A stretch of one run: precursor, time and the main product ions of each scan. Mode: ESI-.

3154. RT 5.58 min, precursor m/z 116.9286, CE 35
above 20% of base peak: m/z 99.925 116.928
5-20%: m/z 73.029
below 5%: m/z 59.013 71.050

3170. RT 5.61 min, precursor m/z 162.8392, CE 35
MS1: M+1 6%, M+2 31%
above 20% of base peak: m/z 44.998 118.918 118.992 134.914 162.838

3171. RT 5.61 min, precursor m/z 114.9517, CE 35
above 20% of base peak: m/z 44.998 47.002 68.995 97.931 114.951
5-20%: m/z 40.067 41.998 78.096 85.048 99.982 108.042 108.147

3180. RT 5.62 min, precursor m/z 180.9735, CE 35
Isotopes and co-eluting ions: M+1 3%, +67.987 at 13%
above 20% of base peak: m/z 44.998 49.004 92.919 92.993
5-20%: m/z 68.995 90.904 136.983
below 5%: m/z 112.985 136.909

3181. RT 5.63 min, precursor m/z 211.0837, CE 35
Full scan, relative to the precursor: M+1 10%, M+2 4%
above 20% of base peak: m/z 41.998 62.049 68.995 83.051 97.040 111.043 168.065 197.829 203.950 211.083

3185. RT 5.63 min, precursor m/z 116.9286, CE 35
above 20% of base peak: m/z 99.925 116.928
5-20%: m/z 73.029
below 5%: m/z 59.013

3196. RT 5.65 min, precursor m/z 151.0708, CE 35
above 20% of base peak: m/z 86.051 88.066 106.077
5-20%: m/z 44.998 151.070

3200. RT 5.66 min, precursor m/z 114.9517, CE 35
above 20% of base peak: m/z 47.002 68.995 97.931 114.951
5-20%: m/z 41.998 44.998 68.957 71.014 85.022
below 5%: m/z 56.017

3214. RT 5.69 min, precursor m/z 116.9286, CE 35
above 20% of base peak: m/z 71.050 99.925 116.928
5-20%: m/z 73.029
below 5%: m/z 59.013

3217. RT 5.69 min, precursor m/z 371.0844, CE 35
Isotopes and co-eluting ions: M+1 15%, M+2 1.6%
above 20% of base peak: m/z 180.028 195.052
below 5%: m/z 101.941 145.930

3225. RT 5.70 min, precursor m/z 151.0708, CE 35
above 20% of base peak: m/z 86.051 88.066 106.077
5-20%: m/z 44.998 151.070
below 5%: m/z 83.963 126.919

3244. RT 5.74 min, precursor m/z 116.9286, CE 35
above 20% of base peak: m/z 71.050 99.925
5-20%: m/z 116.928
below 5%: m/z 73.029

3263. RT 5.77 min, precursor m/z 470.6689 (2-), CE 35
above 20% of base peak: m/z 128.035 141.066 185.056 265.129 283.140 397.183 461.662 470.667
5-20%: m/z 96.009 113.035 127.051 137.071 167.045 184.072 284.143 429.125 452.657 453.158 462.163 494.199 526.141 609.226

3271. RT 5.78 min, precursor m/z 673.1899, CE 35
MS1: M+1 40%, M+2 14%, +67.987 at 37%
above 20% of base peak: m/z 153.962 210.983 228.014 237.014 340.041 469.098
5-20%: m/z 102.053 146.812 155.961 157.035 171.972 283.019 301.029 458.944 480.195 540.830 666.830

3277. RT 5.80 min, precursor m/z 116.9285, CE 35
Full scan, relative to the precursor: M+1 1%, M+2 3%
above 20% of base peak: m/z 71.050 99.925 116.928
5-20%: m/z 73.029
below 5%: m/z 59.013

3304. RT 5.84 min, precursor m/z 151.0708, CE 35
above 20% of base peak: m/z 86.051 88.067 106.077
5-20%: m/z 44.998 151.070
below 5%: m/z 72.090 135.853

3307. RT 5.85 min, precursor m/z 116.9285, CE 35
above 20% of base peak: m/z 99.925 116.928
5-20%: m/z 71.050 73.029
below 5%: m/z 59.013

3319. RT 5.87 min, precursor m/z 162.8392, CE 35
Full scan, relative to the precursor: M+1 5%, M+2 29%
above 20% of base peak: m/z 44.998 92.995 118.918 118.992 119.050 134.913 162.839
5-20%: m/z 72.046 145.890 157.022

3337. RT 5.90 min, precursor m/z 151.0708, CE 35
above 20% of base peak: m/z 86.051 88.066 106.077
5-20%: m/z 151.070
below 5%: m/z 63.003 75.889 125.962

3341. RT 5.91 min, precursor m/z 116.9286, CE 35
above 20% of base peak: m/z 99.925 116.928
5-20%: m/z 71.050 73.029

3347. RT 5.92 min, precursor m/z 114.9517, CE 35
above 20% of base peak: m/z 44.998 47.002 68.995 97.931 114.951
5-20%: m/z 41.998 71.013 85.969 88.001

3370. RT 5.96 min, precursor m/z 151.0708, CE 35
above 20% of base peak: m/z 86.051 88.066 106.077
5-20%: m/z 44.998 151.070
below 5%: m/z 42.038 48.078 78.102 78.889 97.120 109.950 137.884

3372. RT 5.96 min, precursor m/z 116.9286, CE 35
above 20% of base peak: m/z 99.925 116.928
5-20%: m/z 71.050 73.029
below 5%: m/z 59.013

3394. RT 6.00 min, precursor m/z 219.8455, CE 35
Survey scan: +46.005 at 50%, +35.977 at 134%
above 20% of base peak: m/z 59.014 61.041 61.956 76.954 100.937 109.035 110.120 129.867 219.845

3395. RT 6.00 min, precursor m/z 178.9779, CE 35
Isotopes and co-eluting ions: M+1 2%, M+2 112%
above 20% of base peak: m/z 44.998 47.008 90.998 134.987
5-20%: m/z 68.995 92.995
below 5%: m/z 46.970 59.013 63.040 84.990 94.993 105.029 108.990 115.888 122.036

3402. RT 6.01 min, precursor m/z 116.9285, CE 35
above 20% of base peak: m/z 99.925 116.928
5-20%: m/z 71.050 73.029
below 5%: m/z 59.013

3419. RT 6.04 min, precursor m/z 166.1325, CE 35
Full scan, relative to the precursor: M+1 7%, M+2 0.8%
above 20% of base peak: m/z 124.121
5-20%: m/z 122.142 166.132
below 5%: m/z 41.003 41.998

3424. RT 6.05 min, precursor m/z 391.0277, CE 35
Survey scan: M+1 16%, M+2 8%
above 20% of base peak: m/z 182.027

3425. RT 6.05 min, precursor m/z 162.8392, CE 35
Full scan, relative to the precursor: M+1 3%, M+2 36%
above 20% of base peak: m/z 44.998 92.995 118.918 118.992 134.913 162.838
5-20%: m/z 50.915 59.013 66.999 94.994 107.134

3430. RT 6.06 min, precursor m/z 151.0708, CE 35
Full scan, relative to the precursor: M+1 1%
above 20% of base peak: m/z 86.051 88.066 106.077
5-20%: m/z 44.998 151.070
below 5%: m/z 55.056 63.003 93.034 107.050

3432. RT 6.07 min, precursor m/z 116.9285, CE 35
above 20% of base peak: m/z 99.925 116.928
5-20%: m/z 71.050 73.029

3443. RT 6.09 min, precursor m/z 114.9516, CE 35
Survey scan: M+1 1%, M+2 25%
above 20% of base peak: m/z 68.995 97.931 114.951
5-20%: m/z 41.998 44.998 47.002 50.907 71.014
below 5%: m/z 53.931

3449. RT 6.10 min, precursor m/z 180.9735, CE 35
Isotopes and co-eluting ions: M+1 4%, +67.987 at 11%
above 20% of base peak: m/z 44.998 49.004 92.919 92.993 136.983
5-20%: m/z 68.995 90.904 112.985
below 5%: m/z 121.029

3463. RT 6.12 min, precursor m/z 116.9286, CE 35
above 20% of base peak: m/z 99.925 116.928
5-20%: m/z 71.050 73.029
below 5%: m/z 59.013

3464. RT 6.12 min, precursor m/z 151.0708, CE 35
above 20% of base peak: m/z 86.051 88.066 106.077
5-20%: m/z 44.998 151.070
below 5%: m/z 49.025 60.889 91.914 107.050 109.897 120.018 122.952

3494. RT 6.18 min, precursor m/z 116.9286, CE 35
above 20% of base peak: m/z 99.925 116.928
5-20%: m/z 73.029
below 5%: m/z 71.050

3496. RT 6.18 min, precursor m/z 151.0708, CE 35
above 20% of base peak: m/z 86.051 88.066 106.077
5-20%: m/z 44.998 151.070
below 5%: m/z 107.027 107.050 127.160

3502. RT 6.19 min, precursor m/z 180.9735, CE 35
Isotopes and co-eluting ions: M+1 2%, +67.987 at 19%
above 20% of base peak: m/z 44.998 49.003 92.919 92.993
5-20%: m/z 68.995 90.904 112.985 136.983
below 5%: m/z 136.909

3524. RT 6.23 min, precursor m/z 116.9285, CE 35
above 20% of base peak: m/z 99.925 116.928
5-20%: m/z 73.029
below 5%: m/z 71.050

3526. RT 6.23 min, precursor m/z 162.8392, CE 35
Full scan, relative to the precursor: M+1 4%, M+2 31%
above 20% of base peak: m/z 44.998 92.995 118.992 162.838
5-20%: m/z 54.047 68.995 118.918 119.049 134.914

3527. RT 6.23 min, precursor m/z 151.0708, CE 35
above 20% of base peak: m/z 86.051 88.066 106.077
5-20%: m/z 44.998 151.070
below 5%: m/z 58.890 84.870 106.993 137.059

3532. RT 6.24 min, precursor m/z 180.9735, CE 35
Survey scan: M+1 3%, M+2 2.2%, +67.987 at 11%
above 20% of base peak: m/z 44.998 49.003 92.919 92.993 136.983
5-20%: m/z 68.995 90.904 112.985
below 5%: m/z 136.909

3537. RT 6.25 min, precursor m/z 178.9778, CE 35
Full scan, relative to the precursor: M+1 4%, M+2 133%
above 20% of base peak: m/z 44.998 47.008 90.998 134.987
5-20%: m/z 84.990 92.995
below 5%: m/z 52.057 55.028 59.014 68.995 90.924 94.993 152.140

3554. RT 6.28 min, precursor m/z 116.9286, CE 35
above 20% of base peak: m/z 99.925 116.928
5-20%: m/z 73.029
below 5%: m/z 71.050

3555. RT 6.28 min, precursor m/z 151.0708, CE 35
above 20% of base peak: m/z 86.051 88.066 106.077
5-20%: m/z 44.998 107.050 151.070
below 5%: m/z 54.999

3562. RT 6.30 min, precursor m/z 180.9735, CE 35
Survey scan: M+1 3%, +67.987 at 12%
above 20% of base peak: m/z 44.998 49.003 92.919 92.993 136.983
5-20%: m/z 68.995 90.904
below 5%: m/z 93.034 112.985

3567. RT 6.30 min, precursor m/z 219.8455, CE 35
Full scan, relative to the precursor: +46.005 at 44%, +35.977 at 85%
above 20% of base peak: m/z 44.998 48.949 61.058 129.867 148.064 219.844

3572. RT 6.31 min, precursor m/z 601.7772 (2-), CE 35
above 20% of base peak: m/z 184.072 592.770 601.775
5-20%: m/z 166.062 202.083 491.225 593.271
below 5%: m/z 96.009 127.051 131.082 173.104 178.295 241.094 276.630 443.236 491.726 500.230 512.246 554.267 583.765 965.443 983.455

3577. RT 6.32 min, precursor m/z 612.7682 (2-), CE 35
above 20% of base peak: m/z 184.072 612.765
5-20%: m/z 166.062 202.083 576.249 603.760
below 5%: m/z 96.009 127.051 131.082 173.104 178.297 179.043 224.065 241.094 462.207 502.211 511.222 519.228 534.228 554.267 604.262 1005.435

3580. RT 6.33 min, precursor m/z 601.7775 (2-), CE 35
above 20% of base peak: m/z 166.062 178.297 184.072 202.083 491.726 593.271 593.772
5-20%: m/z 96.009 127.051 131.082 167.065 173.104 185.076 241.094 492.227 500.731 554.267 555.270 584.266 603.279 984.456 985.459

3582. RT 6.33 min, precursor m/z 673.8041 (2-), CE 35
above 20% of base peak: m/z 673.802
5-20%: m/z 184.072 664.797 665.298
below 5%: m/z 127.051 128.035 130.062 131.082 166.062 167.046 173.104 185.056 241.094 298.115 346.136 443.237 491.225 554.268 655.792 656.292 965.446 983.456

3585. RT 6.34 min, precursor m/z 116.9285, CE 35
above 20% of base peak: m/z 99.925 116.928
5-20%: m/z 73.029
below 5%: m/z 71.050

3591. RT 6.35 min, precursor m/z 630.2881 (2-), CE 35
above 20% of base peak: m/z 621.280 630.285
5-20%: m/z 113.035 127.051 178.294 184.072 241.093 259.103 983.456
below 5%: m/z 131.082 166.061 167.045 173.103 178.303 223.082 443.236 491.223 500.229 512.245 554.267 612.272 621.780

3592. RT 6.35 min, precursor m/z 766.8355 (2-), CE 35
above 20% of base peak: m/z 757.828 758.330 766.833
5-20%: m/z 184.072 241.093 554.267 704.791 705.293 748.822 749.325 983.457
below 5%: m/z 128.035 131.082 166.061 178.300 443.235 689.786 690.287 695.785 696.286 713.797 714.298

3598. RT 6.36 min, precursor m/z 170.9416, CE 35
above 20% of base peak: m/z 79.957 107.050 114.951
5-20%: m/z 96.941 98.956 126.880 142.946
below 5%: m/z 44.998 68.995 92.995

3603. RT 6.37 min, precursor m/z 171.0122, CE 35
above 20% of base peak: m/z 79.957 107.050 114.951 171.011
5-20%: m/z 96.940 98.956 126.880 142.946
below 5%: m/z 44.998 68.995 82.962 82.994 92.995 104.995 127.076

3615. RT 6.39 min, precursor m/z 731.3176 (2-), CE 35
above 20% of base peak: m/z 722.311 722.812 731.315
5-20%: m/z 184.072 241.094 554.268 704.793 705.293 713.801 714.299 983.457
below 5%: m/z 131.082 166.062 408.116 443.237 673.801 689.787 695.788 696.287 698.795 713.305 984.459

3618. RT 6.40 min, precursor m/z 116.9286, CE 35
above 20% of base peak: m/z 99.925 116.928
5-20%: m/z 73.029
below 5%: m/z 71.050

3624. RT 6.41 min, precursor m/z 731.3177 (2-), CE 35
above 20% of base peak: m/z 184.072 241.094 705.294 714.300 722.812 723.313 732.819
5-20%: m/z 128.035 131.082 166.062 178.297 554.268 555.270 674.302 690.289 696.288 696.789 705.795 713.806 714.803 723.814 984.459

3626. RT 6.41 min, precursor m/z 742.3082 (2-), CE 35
above 20% of base peak: m/z 733.301 733.801 742.306
5-20%: m/z 184.072 576.249 724.793 1005.437
below 5%: m/z 149.611 149.621 166.061 241.093 396.114 418.096 435.123 519.228 554.268 684.791 706.777 715.782 716.283 724.295 725.288

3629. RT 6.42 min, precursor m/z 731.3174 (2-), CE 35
above 20% of base peak: m/z 178.293 184.072 705.793 714.802 723.312 723.811 732.819 733.320
5-20%: m/z 96.009 128.035 166.061 167.045 178.303 241.093 554.266 681.785 690.786 696.788 706.295 714.306 715.301 985.466

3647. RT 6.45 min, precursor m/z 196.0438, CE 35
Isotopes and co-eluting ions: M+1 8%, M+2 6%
above 20% of base peak: m/z 96.961 112.956 138.001 160.841 165.996 181.019
5-20%: m/z 57.054 61.988 70.930 79.927 95.935 140.950 149.962 196.043

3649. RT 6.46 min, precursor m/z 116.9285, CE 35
above 20% of base peak: m/z 99.925 116.928
5-20%: m/z 73.029
below 5%: m/z 71.050

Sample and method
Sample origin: Homo sapiens
MS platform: Thermo Orbitrap Fusion Lumos Tribrid
Time: day 28 after CAR T infusion
Method: reversed-phase negative
Material: bone marrow serum
Clinical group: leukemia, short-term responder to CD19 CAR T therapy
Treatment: CD19 CAR T cell therapy
This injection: sample source: Bone marrow serum
Data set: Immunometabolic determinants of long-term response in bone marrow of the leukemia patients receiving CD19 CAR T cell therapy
